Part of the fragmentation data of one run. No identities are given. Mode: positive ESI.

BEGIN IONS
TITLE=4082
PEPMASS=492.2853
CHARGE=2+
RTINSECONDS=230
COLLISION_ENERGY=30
111.0440 201
113.0596 67
117.0909 47
122.0651 202
125.0597 50
129.0545 93
131.0704 102
133.0859 999
144.0780 115
155.0704 175
166.0912 68
173.0811 49
175.0972 62
177.1120 192
END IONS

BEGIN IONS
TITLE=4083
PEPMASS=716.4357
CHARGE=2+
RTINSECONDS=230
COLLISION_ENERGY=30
155.0702 288
175.0962 169
177.1121 999
195.1228 229
199.0960 193
221.1383 124
239.1486 252
243.1228 165
283.1753 262
287.1501 154
327.2019 138
331.1758 113
371.2257 146
375.2022 117
END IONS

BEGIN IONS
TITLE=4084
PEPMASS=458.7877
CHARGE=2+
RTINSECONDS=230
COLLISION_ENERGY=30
102.0674 215
117.0910 32
124.0807 136
131.0704 57
133.0859 999
134.0891 54
146.0931 55
155.0990 73
175.0968 30
177.1122 239
221.1383 34
END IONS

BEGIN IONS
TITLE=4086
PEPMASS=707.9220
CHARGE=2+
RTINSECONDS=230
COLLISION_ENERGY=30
155.0702 336
157.0859 115
175.0960 216
177.1121 999
195.1227 209
199.0967 189
221.1378 128
239.1492 265
243.1226 185
283.1747 224
287.1485 127
327.2001 173
331.1753 153
371.2268 116
END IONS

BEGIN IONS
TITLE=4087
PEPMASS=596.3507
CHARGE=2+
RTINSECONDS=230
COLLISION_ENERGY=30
131.0702 82
133.0859 999
134.0897 30
137.0598 83
151.0960 48
155.0702 135
175.0971 39
177.1121 193
195.1228 65
199.0966 49
239.1490 47
243.1228 51
283.1751 27
331.1754 29
END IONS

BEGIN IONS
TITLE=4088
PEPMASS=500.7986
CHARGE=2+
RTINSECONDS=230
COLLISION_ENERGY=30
111.0441 177
113.0596 53
117.0911 48
122.0648 112
129.0548 55
131.0705 107
133.0859 999
144.0777 60
155.0700 163
166.0913 51
173.0811 42
175.0962 56
177.1121 230
199.0966 36
END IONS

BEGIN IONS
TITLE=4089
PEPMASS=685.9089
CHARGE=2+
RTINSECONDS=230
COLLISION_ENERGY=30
151.0964 116
155.0699 353
157.0863 126
175.0963 212
177.1122 999
178.1161 150
195.1226 240
199.0971 173
239.1481 238
283.1750 164
287.1501 93
327.2027 151
331.1757 95
371.2281 99
END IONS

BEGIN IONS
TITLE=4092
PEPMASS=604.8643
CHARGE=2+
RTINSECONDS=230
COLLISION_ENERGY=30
131.0705 72
133.0859 999
137.0597 82
151.0961 50
155.0701 108
157.0862 36
175.0965 43
177.1122 229
195.1223 74
199.0970 53
229.1551 49
239.1493 64
283.1759 57
287.1493 38
END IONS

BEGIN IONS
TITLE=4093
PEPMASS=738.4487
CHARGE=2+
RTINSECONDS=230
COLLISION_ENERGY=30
155.0703 279
175.0966 243
177.1122 999
195.1230 198
199.0967 166
221.1384 133
239.1487 233
243.1223 153
283.1754 285
287.1498 149
327.2002 161
331.1748 114
371.2263 131
375.1997 118
END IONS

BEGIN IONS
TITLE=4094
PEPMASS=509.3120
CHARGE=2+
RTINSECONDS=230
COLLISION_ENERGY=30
111.0442 158
113.0597 65
122.0650 73
129.0548 73
131.0702 98
133.0859 999
134.0891 45
144.0781 104
155.0703 182
166.0910 61
173.0797 45
175.0963 63
177.1121 289
199.0963 44
END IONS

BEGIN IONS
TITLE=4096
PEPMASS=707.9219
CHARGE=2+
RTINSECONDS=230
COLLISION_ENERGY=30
155.0703 317
157.0868 133
175.0965 186
177.1121 999
195.1235 231
199.0957 177
221.1385 145
239.1487 239
243.1234 132
283.1758 260
287.1487 120
327.2005 125
331.1750 112
371.2273 126
END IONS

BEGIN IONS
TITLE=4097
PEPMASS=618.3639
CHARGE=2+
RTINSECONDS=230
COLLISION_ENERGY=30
131.0704 94
133.0860 999
134.0889 44
137.0595 83
151.0968 39
155.0704 121
157.0860 29
175.0967 43
177.1121 181
195.1227 59
199.0973 51
239.1490 51
243.1226 41
287.1481 36
END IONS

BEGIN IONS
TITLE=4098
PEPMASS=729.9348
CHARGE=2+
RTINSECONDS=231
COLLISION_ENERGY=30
151.0967 117
155.0704 386
175.0969 205
177.1122 999
195.1230 212
199.0966 147
221.1378 153
239.1487 243
243.1227 134
283.1750 176
287.1499 160
327.2014 152
331.1766 136
375.2011 126
END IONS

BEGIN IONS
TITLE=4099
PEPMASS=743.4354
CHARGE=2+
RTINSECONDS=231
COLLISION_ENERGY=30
155.0706 533
175.0977 255
177.1123 999
195.1233 132
199.0972 183
239.1491 194
243.1233 134
283.1747 140
287.1488 141
327.2023 141
375.2006 182
419.2273 130
463.2531 127
507.2832 141
END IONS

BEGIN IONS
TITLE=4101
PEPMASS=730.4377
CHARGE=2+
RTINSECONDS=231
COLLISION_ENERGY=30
155.0699 331
157.0863 112
175.0966 212
177.1121 999
195.1233 190
199.0962 178
221.1389 172
239.1487 207
243.1229 141
283.1757 258
287.1487 137
327.2019 198
331.1740 132
371.2285 117
END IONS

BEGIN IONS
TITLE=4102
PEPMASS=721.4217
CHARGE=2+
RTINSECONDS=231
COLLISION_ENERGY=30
155.0701 310
157.0865 111
175.0967 191
177.1122 999
178.1159 160
181.0867 76
195.1228 203
199.0971 188
239.1491 168
243.1222 96
283.1775 116
287.1485 121
327.2029 77
331.1756 80
END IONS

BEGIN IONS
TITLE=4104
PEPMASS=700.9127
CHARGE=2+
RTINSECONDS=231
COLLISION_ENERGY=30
151.0964 125
155.0709 269
157.0870 141
175.0968 197
177.1124 999
178.1154 202
181.0859 105
195.1231 162
199.0976 168
221.1365 80
239.1488 188
243.1211 102
283.1754 111
327.2023 79
END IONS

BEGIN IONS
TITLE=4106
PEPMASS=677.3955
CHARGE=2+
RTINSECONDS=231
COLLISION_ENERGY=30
151.0961 105
155.0706 306
175.0959 205
177.1121 999
195.1225 122
199.0962 157
226.9156 87
226.9405 140
239.1490 169
240.1518 81
243.1219 89
283.1757 170
287.1501 85
822.8273 89
END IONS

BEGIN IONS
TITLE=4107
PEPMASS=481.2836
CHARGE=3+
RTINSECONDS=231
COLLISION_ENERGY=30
155.0705 186
155.0996 158
157.0860 116
175.0970 127
177.1124 999
178.1167 69
195.1229 121
199.0978 75
199.1248 67
221.1387 128
226.9408 72
239.1499 118
243.1223 73
283.1770 79
END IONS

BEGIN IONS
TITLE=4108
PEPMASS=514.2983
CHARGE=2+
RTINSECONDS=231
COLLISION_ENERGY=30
111.0443 190
113.0598 68
122.0651 154
124.0807 47
125.0596 50
129.0547 63
131.0704 90
133.0859 999
134.0897 50
144.0779 113
155.0702 139
166.0911 61
173.0809 49
177.1120 184
END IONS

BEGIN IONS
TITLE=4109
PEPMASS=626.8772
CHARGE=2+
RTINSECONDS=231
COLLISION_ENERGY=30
131.0702 77
133.0860 999
134.0896 44
137.0597 66
151.0966 57
155.0700 102
175.0968 36
177.1122 209
195.1229 85
199.0959 51
221.1383 32
239.1488 62
243.1221 32
283.1756 47
END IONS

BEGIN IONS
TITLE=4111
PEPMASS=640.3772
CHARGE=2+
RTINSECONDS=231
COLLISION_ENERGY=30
133.0859 999
134.0897 33
137.0598 85
151.0969 44
155.0706 102
157.0866 32
175.0962 53
177.1123 179
195.1228 51
199.0962 59
239.1503 39
243.1218 41
283.1757 26
287.1488 32
END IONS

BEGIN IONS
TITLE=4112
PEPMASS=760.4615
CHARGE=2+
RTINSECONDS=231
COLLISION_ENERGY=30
155.0704 245
157.0855 106
175.0970 187
177.1122 999
195.1233 184
199.0960 162
221.1385 119
239.1488 207
243.1234 102
283.1747 180
287.1496 145
327.2044 150
331.1763 107
371.2283 173
END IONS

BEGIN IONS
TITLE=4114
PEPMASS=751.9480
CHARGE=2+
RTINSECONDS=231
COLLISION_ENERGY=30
155.0705 313
175.0968 236
177.1121 999
195.1229 192
199.0963 125
221.1385 141
239.1498 234
243.1234 158
283.1746 194
287.1502 111
327.2027 181
371.2282 98
375.2022 114
419.2285 96
END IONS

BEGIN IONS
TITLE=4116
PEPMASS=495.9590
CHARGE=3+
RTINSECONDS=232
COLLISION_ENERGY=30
151.0966 113
155.0704 274
157.0860 130
175.0968 165
177.1122 999
195.1232 186
199.0973 112
221.1387 128
226.9398 78
239.1487 134
243.1246 71
283.1754 115
287.1517 80
327.2010 72
END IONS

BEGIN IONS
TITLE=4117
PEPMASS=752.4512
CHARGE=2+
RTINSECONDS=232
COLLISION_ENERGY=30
155.0699 238
157.0858 74
175.0966 204
177.1121 999
195.1228 127
199.0966 130
221.1386 116
226.9358 87
239.1483 230
243.1232 88
283.1763 204
287.1503 115
327.2020 144
371.2274 86
END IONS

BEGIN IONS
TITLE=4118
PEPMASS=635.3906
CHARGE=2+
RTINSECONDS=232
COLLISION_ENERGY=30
133.0859 999
134.0894 44
137.0601 53
151.0968 43
155.0700 88
175.0965 44
177.1121 255
195.1227 85
199.0957 48
221.1384 46
239.1497 68
243.1233 41
283.1750 44
287.1487 35
END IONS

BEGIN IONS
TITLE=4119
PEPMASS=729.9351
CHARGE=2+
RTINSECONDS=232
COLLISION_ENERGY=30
151.0962 88
155.0703 231
175.0968 157
177.1122 999
178.1155 130
195.1231 135
199.0964 105
221.1381 101
239.1486 143
243.1229 108
283.1757 197
327.2017 122
331.1748 89
371.2275 91
END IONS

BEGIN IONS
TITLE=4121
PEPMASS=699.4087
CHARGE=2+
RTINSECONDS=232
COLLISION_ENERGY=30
155.0698 455
175.0968 260
177.1120 999
178.1157 105
181.0863 72
195.1225 138
199.0951 135
221.1383 101
226.9258 113
239.1505 213
243.1223 130
283.1732 88
287.1486 87
331.1730 82
END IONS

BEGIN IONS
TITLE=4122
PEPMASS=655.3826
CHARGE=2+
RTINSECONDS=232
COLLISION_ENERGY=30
137.0603 291
155.0703 442
157.0855 117
175.0963 252
177.1122 999
178.1164 112
195.1227 188
199.0968 181
226.9180 166
226.9473 180
239.1495 180
283.1743 91
375.1992 91
419.2211 109
END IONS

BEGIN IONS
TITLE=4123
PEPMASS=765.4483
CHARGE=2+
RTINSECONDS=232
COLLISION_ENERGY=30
155.0705 393
157.0864 108
175.0966 191
177.1120 999
181.0863 92
195.1226 160
199.0967 138
221.1385 92
226.9476 91
239.1490 115
243.1225 116
283.1750 166
287.1490 125
419.2282 93
END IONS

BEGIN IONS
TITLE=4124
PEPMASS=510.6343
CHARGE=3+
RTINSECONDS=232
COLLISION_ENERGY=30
151.0974 80
155.0707 219
155.0990 99
157.0863 107
175.0963 188
177.1121 999
195.1228 191
199.0968 113
221.1389 125
239.1500 161
243.1229 125
283.1740 102
287.1501 67
371.2292 84
END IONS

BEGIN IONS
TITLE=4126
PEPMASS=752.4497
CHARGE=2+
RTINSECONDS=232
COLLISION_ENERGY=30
155.0703 285
157.0859 86
175.0967 183
177.1124 999
181.0864 99
195.1232 202
199.0966 109
221.1384 147
239.1491 208
243.1227 91
283.1760 199
327.2005 168
331.1751 90
371.2306 96
END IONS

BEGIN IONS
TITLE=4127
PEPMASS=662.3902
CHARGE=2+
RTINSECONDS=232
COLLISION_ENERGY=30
151.0969 149
153.0552 140
155.0704 512
157.0860 120
175.0962 170
177.1122 999
181.0859 91
195.1226 269
199.0968 221
221.1388 108
239.1499 219
243.1230 121
283.1760 126
287.1497 148
END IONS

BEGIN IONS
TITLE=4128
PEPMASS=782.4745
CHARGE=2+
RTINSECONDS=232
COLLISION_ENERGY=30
155.0708 191
157.0860 111
175.0969 196
177.1123 999
195.1229 126
199.0966 114
221.1384 112
239.1491 196
243.1227 84
283.1743 183
327.2017 193
371.2294 99
375.2013 105
415.2549 90
END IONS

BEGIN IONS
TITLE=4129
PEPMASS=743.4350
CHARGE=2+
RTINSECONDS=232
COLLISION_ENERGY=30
155.0704 402
157.0860 110
175.0966 257
177.1119 999
178.1153 233
181.0864 93
195.1230 163
199.0968 102
221.1369 111
239.1488 165
243.1224 93
283.1727 98
331.1756 103
463.2526 96
END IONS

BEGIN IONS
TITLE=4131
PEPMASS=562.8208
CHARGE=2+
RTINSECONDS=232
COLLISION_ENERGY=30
118.0863 275
171.1491 471
199.1079 353
227.1027 558
229.1187 145
342.1812 229
344.1815 419
427.2705 146
455.2662 371
472.2932 228
555.3288 164
583.3236 999
584.3267 265
809.4174 166
END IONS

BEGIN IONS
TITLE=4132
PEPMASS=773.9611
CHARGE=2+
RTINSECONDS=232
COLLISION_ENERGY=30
155.0703 212
175.0967 241
177.1122 999
181.0864 84
195.1226 139
199.0962 127
221.1384 169
239.1478 208
243.1238 93
283.1749 249
327.2009 152
371.2278 125
375.2018 96
415.2546 114
END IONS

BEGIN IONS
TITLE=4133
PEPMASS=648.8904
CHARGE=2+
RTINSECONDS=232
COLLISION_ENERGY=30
137.0598 294
151.0970 161
155.0707 419
157.0865 126
175.0967 176
177.1122 999
195.1229 323
199.0968 220
239.1497 332
243.1224 214
283.1752 287
287.1491 138
327.2016 150
331.1752 126
END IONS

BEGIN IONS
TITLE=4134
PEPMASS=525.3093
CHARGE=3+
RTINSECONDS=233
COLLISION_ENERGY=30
151.0964 78
155.0703 196
155.0993 95
157.0863 63
175.0966 136
177.1121 999
178.1150 52
181.0860 52
195.1226 130
199.0963 65
221.1387 138
239.1496 131
243.1233 113
331.1751 64
END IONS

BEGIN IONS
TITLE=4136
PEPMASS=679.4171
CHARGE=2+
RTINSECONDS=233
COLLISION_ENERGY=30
151.0970 125
155.0705 373
157.0863 127
175.0959 233
177.1122 999
195.1227 290
199.0970 200
221.1388 154
239.1490 316
243.1234 141
283.1758 247
287.1487 107
327.2007 184
331.1745 105
END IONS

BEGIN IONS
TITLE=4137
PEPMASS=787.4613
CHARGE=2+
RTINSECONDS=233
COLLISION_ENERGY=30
155.0702 307
157.0862 95
175.0961 175
177.1121 999
181.0860 107
195.1227 143
199.0971 167
221.1386 129
239.1494 103
243.1227 121
283.1753 117
287.1473 82
327.2034 95
331.1747 94
END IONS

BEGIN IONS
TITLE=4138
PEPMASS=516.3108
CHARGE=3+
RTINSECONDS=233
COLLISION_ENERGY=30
151.0970 81
155.0708 151
157.0858 94
175.0968 133
177.1122 999
178.1159 86
195.1227 211
199.0955 101
221.1388 130
226.9355 100
239.1487 154
283.1756 139
327.2012 121
415.2550 94
END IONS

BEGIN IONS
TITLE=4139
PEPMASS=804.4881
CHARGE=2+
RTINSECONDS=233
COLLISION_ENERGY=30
155.0704 196
157.0863 92
175.0969 176
177.1122 999
195.1228 131
199.0962 123
221.1385 153
239.1486 198
243.1233 92
283.1753 208
327.2032 129
371.2267 109
375.2001 84
415.2522 81
END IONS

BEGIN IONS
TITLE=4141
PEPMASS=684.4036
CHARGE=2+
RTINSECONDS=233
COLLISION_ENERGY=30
151.0964 89
153.0550 92
155.0704 461
157.0860 144
175.0969 204
177.1122 999
195.1224 269
199.0971 214
221.1371 84
226.9442 97
239.1494 143
243.1240 216
283.1759 156
287.1505 123
END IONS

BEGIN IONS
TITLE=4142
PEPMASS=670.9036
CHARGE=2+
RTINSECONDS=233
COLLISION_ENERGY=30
151.0962 210
155.0702 349
157.0865 105
175.0970 183
177.1121 999
195.1224 331
199.0961 148
221.1384 109
226.9377 107
239.1499 263
243.1224 156
283.1757 145
287.1493 119
327.2003 161
END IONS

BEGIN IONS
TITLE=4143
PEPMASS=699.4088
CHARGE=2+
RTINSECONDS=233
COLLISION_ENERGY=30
151.0971 119
155.0701 308
157.0859 116
175.0967 260
177.1123 999
195.1223 252
199.0966 191
221.1384 120
239.1488 264
243.1229 165
283.1773 229
287.1497 168
327.2016 217
701.3913 534
END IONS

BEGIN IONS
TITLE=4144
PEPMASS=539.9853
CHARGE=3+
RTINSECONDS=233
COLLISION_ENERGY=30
151.0969 97
155.0704 209
157.0867 164
175.0968 161
177.1121 999
181.0859 83
195.1227 106
199.0966 94
213.1595 87
215.1392 303
229.1540 80
239.1482 109
283.1752 126
327.2035 84
END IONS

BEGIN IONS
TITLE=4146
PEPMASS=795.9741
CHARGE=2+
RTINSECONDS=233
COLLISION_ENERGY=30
153.0546 73
155.0701 213
175.0965 224
177.1122 999
195.1229 122
199.0968 87
221.1390 184
226.9374 98
239.1482 173
283.1749 146
327.2011 168
371.2285 119
375.2036 73
419.2254 78
END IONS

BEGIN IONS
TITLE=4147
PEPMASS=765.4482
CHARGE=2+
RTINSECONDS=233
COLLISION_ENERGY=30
155.0706 255
175.0968 212
177.1121 999
178.1154 129
181.0856 107
195.1224 75
199.0963 102
221.1396 79
226.9405 102
239.1492 165
269.1399 58
283.1752 123
327.2000 81
507.2831 66
END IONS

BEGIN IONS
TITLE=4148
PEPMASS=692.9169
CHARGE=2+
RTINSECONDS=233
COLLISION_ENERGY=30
151.0965 165
155.0703 314
157.0867 111
175.0967 187
177.1121 999
195.1233 233
199.0967 152
221.1380 95
226.9337 123
239.1486 288
243.1230 164
283.1746 220
327.2017 125
331.1746 103
END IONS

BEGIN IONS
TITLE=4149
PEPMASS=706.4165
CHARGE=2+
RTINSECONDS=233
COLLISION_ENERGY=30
151.0967 117
153.0550 124
155.0706 499
157.0860 131
175.0965 206
177.1122 999
181.0859 98
195.1228 227
199.0966 233
239.1495 227
243.1230 163
287.1492 180
327.2009 80
331.1749 110
END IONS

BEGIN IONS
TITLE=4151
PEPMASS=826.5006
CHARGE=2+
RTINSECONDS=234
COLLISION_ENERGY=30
155.0705 229
157.0859 89
175.0966 213
177.1122 999
195.1220 118
199.0966 93
221.1382 139
239.1494 159
283.1751 202
287.1490 100
327.2029 141
331.1745 78
371.2268 128
415.2531 89
END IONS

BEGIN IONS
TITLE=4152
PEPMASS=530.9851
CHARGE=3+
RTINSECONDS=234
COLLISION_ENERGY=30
151.0967 149
155.0700 204
175.0956 187
177.1120 999
195.1227 225
199.0968 124
221.1394 118
229.1546 276
230.1574 174
239.1492 185
283.1747 154
287.1505 113
327.1997 138
415.2497 99
END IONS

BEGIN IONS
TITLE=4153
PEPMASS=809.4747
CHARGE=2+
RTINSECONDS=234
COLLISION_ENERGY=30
155.0704 320
157.0863 88
175.0968 221
177.1122 999
178.1158 87
181.0858 137
195.1228 151
199.0964 123
226.9198 94
226.9441 96
239.1491 156
243.1230 103
283.1734 95
375.1995 136
END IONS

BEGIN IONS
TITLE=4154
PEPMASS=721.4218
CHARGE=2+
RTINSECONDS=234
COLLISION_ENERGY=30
151.0968 107
155.0703 296
175.0963 257
177.1122 999
195.1228 303
199.0964 176
221.1365 180
239.1494 311
243.1216 187
283.1745 230
287.1494 142
327.2014 241
331.1762 118
371.2267 125
END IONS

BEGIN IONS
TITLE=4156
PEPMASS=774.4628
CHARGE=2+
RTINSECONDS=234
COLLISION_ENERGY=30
155.0705 236
157.0863 146
175.0964 201
177.1120 999
195.1229 155
221.1378 133
226.9306 169
239.1496 163
283.1753 232
327.2008 105
331.1732 79
371.2267 82
375.2025 71
419.2313 80
END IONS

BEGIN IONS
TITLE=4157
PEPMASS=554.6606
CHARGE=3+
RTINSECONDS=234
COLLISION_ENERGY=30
155.0706 214
155.0991 84
175.0967 134
177.1123 999
195.1225 112
199.0961 82
221.1378 138
226.9350 91
239.1486 131
243.1221 73
283.1754 105
287.1481 90
327.2018 69
375.2005 85
END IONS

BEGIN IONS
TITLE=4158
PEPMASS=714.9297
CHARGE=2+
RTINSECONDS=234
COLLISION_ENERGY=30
151.0962 111
155.0704 267
157.0860 125
175.0968 202
177.1121 999
195.1225 267
199.0968 154
221.1380 137
239.1487 245
243.1234 136
283.1754 268
287.1504 100
327.2013 198
331.1769 98
END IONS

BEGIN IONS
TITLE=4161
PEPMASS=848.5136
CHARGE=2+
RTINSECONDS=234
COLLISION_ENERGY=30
155.0702 213
157.0863 100
175.0966 200
177.1121 999
195.1231 97
199.0971 94
221.1386 134
239.1485 157
243.1226 81
283.1749 161
287.1494 81
327.2020 172
371.2282 115
415.2552 94
END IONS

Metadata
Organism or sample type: Lacticaseibacillus casei
Acquired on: Thermo Orbitrap Exploris 120
Dose: 1.5 mM
Method: positive ion mode, reversed phase
Genotype: wild type
Time: 2 hours
Material: bacterial cells
Treatment: hydrogen peroxide oxidative stress
Medium: MRS
Dataset: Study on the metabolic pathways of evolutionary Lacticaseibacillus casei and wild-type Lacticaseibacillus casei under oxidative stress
